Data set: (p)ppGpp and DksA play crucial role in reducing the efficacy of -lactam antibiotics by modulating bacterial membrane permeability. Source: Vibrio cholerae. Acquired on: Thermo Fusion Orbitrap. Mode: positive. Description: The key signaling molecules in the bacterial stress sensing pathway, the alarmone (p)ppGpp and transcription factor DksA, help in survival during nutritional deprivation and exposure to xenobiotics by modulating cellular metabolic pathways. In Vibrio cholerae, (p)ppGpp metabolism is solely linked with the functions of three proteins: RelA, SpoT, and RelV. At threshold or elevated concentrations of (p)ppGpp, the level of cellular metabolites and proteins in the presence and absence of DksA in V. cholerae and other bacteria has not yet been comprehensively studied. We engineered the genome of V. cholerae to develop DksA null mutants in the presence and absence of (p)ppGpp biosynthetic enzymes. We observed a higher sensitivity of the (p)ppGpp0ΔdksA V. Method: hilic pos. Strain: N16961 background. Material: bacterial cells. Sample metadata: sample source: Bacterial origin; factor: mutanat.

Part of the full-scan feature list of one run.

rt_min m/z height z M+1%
8.36 416.9152 7.9e3 - -
8.36 322.7611 5.6e3 - -
8.42 263.2493 8.9e3 - -
8.42 520.6294 5.7e3 - -
8.45 74.0966 4.6e4 - -
8.45 212.8518 3.6e4 - -
8.45 174.8960 3.3e4 - -
8.45 83.0605 1.0e4 - -
8.45 158.0965 8.6e3 - -
8.45 133.0973 7.6e3 - -
8.51 102.0915 3.3e4 - -
8.51 99.0918 8.4e3 - -
8.51 360.9780 8.0e3 - -
8.51 454.8712 6.1e3 - -
8.51 145.1336 5.7e3 - -
8.54 130.0863 3.2e4 - -
8.54 128.0707 1.1e4 - -
8.54 172.1526 6.7e3 - -
8.57 84.0809 1.7e4 - -
8.57 296.9572 7.7e3 - -
8.57 242.2843 7.3e3 - -
8.57 280.9833 6.0e3 - -
8.57 544.6559 5.7e3 - -
8.59 191.1390 1.2e4 - -
8.59 482.6555 6.4e3 - -
8.59 408.7411 6.0e3 - -
8.59 99.0554 5.4e3 - -
8.62 175.1190 7.0e4 1 8
8.62 130.0976 3.5e4 - -
8.62 112.0870 8.3e3 - -
8.62 116.0529 6.6e3 - -
8.65 127.0979 1.5e4 - -
8.68 570.6795 6.6e3 - -
8.71 70.0653 6.8e3 - -
8.71 129.1023 6.2e3 - -
8.71 136.0758 5.4e3 - -
8.77 534.7027 6.6e3 - -
8.77 542.6114 5.3e3 - -
8.80 474.6031 5.5e3 - -
8.83 289.2374 9.5e3 - -
8.86 288.7820 8.5e3 - -
8.86 306.7872 6.6e3 - -
8.86 274.2458 5.8e3 - -
8.92 366.7306 6.9e3 - -
8.95 304.7481 8.3e3 - -
8.95 360.7170 8.2e3 - -
8.95 484.2543 6.4e3 - -
8.95 418.6757 6.2e3 - -
8.98 568.6353 5.5e3 - -
9.01 165.0509 2.7e4 1 18
9.01 286.7845 1.2e4 - -
9.01 458.6290 8.1e3 - -
9.01 434.7466 6.2e3 - -
9.01 351.3299 5.4e3 - -
9.04 71.0857 1.5e4 - -
9.07 270.8287 6.9e3 - -
9.07 143.1067 5.7e3 - -
9.07 324.7584 5.3e3 - -
9.10 90.0551 1.1e4 - -
9.10 508.6792 6.4e3 - -
9.10 180.8716 5.8e3 - -
9.16 392.6577 7.2e3 - -
9.19 426.6944 8.1e3 - -
9.19 374.7438 7.9e3 - -
9.19 104.0788 5.9e3 - -
9.22 610.6331 5.4e3 - -
9.22 87.0442 5.2e3 - -
9.22 198.8760 5.1e3 - -
9.24 86.0966 5.8e3 - -
9.27 408.7229 7.7e3 - -
9.30 289.1412 7.2e3 - -
9.36 546.6532 8.0e3 - -
9.36 436.6471 6.5e3 - -
9.36 374.6860 5.7e3 - -
9.36 235.1904 5.1e3 - -
9.39 195.1228 9.0e3 - -
9.39 534.7029 5.4e3 - -
9.39 684.5656 5.4e3 - -
9.45 444.4049 8.3e3 - -
9.48 122.0813 5.6e4 - -
9.48 114.0663 6.0e3 - -
9.48 494.6057 5.5e3 - -
9.51 312.7615 5.8e3 - -
9.51 132.1496 5.8e3 - -
9.57 250.8079 1.9e4 - -
9.57 195.1228 9.5e3 - -
9.57 468.5818 7.0e3 - -
9.60 212.8518 3.2e4 - -
9.60 620.5860 5.7e3 - -
9.60 127.0867 5.1e3 - -
9.66 122.0894 7.3e3 - -
9.66 558.5854 5.4e3 - -
9.66 544.5121 5.1e3 - -
9.69 255.2431 6.5e3 - -
9.72 286.2378 7.9e3 - -
9.72 116.0529 6.0e3 - -
9.78 221.1384 7.1e3 - -
9.78 98.0714 7.1e3 - -
9.78 586.6537 5.3e3 - -
9.78 197.1536 5.1e3 - -
9.84 314.7875 1.1e4 - -
9.89 263.2492 1.0e4 - -
9.89 380.7070 7.1e3 - -
9.92 232.8418 1.3e4 - -
9.92 508.6792 6.4e3 - -
10.07 544.6558 6.2e3 - -
10.10 188.1281 5.6e3 - -
10.10 472.5766 5.6e3 - -
10.10 610.6331 5.3e3 - -
10.13 384.6963 1.5e4 - -
10.13 362.7145 8.3e3 - -
10.13 538.1628 5.9e3 - -
10.13 510.6766 5.6e3 - -
10.19 195.1228 8.9e3 - -
10.19 570.6796 6.8e3 - -
10.22 276.2534 8.2e3 - -
10.25 328.7356 6.2e3 - -
10.28 306.7743 1.5e4 - -
10.28 334.7903 8.5e3 - -
10.28 348.7850 5.4e3 - -
10.28 223.0965 5.3e3 - -
10.31 269.2476 5.7e3 - -
10.31 280.2758 5.2e3 - -
10.34 274.2459 6.0e3 - -
10.37 263.2492 9.0e3 - -
10.37 340.6855 8.1e3 - -
10.37 213.8473 5.1e3 - -
10.40 398.6731 1.2e4 - -
10.43 236.8315 5.7e3 - -
10.43 255.1955 5.3e3 - -
10.49 251.9811 6.2e3 - -
10.51 306.2429 6.5e3 - -
10.51 460.6264 6.4e3 - -
10.51 388.3422 6.1e3 - -
10.51 191.1278 5.3e3 - -
10.51 324.7114 5.1e3 - -
10.54 219.1744 5.1e3 - -
10.57 248.1857 5.4e3 - -
10.60 186.1601 6.6e3 - -
10.60 584.6093 6.4e3 - -
10.63 203.0855 1.3e4 - -
10.66 282.2792 7.0e3 - -
10.66 356.7722 5.3e3 - -
10.69 450.7206 5.9e3 - -
10.69 287.7799 5.4e3 - -
10.72 139.1482 1.2e4 - -
10.72 195.1227 7.7e3 - -
10.72 392.2877 5.5e3 - -
10.72 408.7411 5.3e3 - -
10.75 246.7897 6.1e3 - -
10.75 474.6031 5.3e3 - -
10.78 94.9297 6.1e4 - -
10.78 484.6529 6.6e3 - -
10.78 200.1839 5.7e3 - -
10.81 181.0285 5.0e4 - -
10.81 378.6751 5.8e3 - -
10.84 157.1700 4.1e4 - -
10.84 308.7720 8.9e3 - -
10.87 392.6517 6.1e3 - -
10.90 588.6513 6.1e3 - -
10.90 188.1281 5.5e3 - -
10.96 306.2720 5.0e3 - -
10.99 215.1642 6.9e3 - -
10.99 158.1733 5.5e3 - -
11.02 611.1849 6.6e3 - -
11.05 586.6537 6.2e3 - -
11.05 331.0450 5.2e3 - -
11.05 596.7034 5.1e3 - -
11.08 125.1074 6.1e3 - -
11.11 414.6181 6.2e3 - -
11.13 96.9279 1.2e4 - -
11.13 410.7203 7.3e3 - -
11.22 185.1172 5.2e3 - -
11.25 263.2493 1.0e4 - -
11.25 376.7879 6.4e3 - -
11.25 572.6771 6.0e3 - -
11.28 388.7201 7.1e3 - -
11.28 508.6792 6.4e3 - -
11.34 96.0445 5.0e3 - -
11.37 608.6356 5.1e3 - -
11.40 195.1227 9.5e3 - -
11.40 434.7466 6.8e3 - -
11.43 355.0115 5.7e3 - -
11.52 132.1496 5.6e3 - -
11.55 402.6681 7.8e3 - -
11.61 195.1225 7.8e3 - -
11.61 684.5655 5.4e3 - -
11.61 73.0649 5.0e3 - -
11.64 424.6968 8.3e3 - -
11.64 176.0932 6.3e3 - -
11.70 350.7642 1.1e4 - -
11.76 326.7379 1.5e4 - -
11.76 470.5792 8.6e3 - -
11.79 442.6549 5.4e3 - -
11.82 195.1227 9.8e3 - -
11.85 324.7405 2.0e4 - -
11.85 201.0264 6.0e3 - -
11.88 312.7615 6.2e3 - -
11.88 332.1623 5.1e3 - -
11.91 352.7619 7.4e3 - -
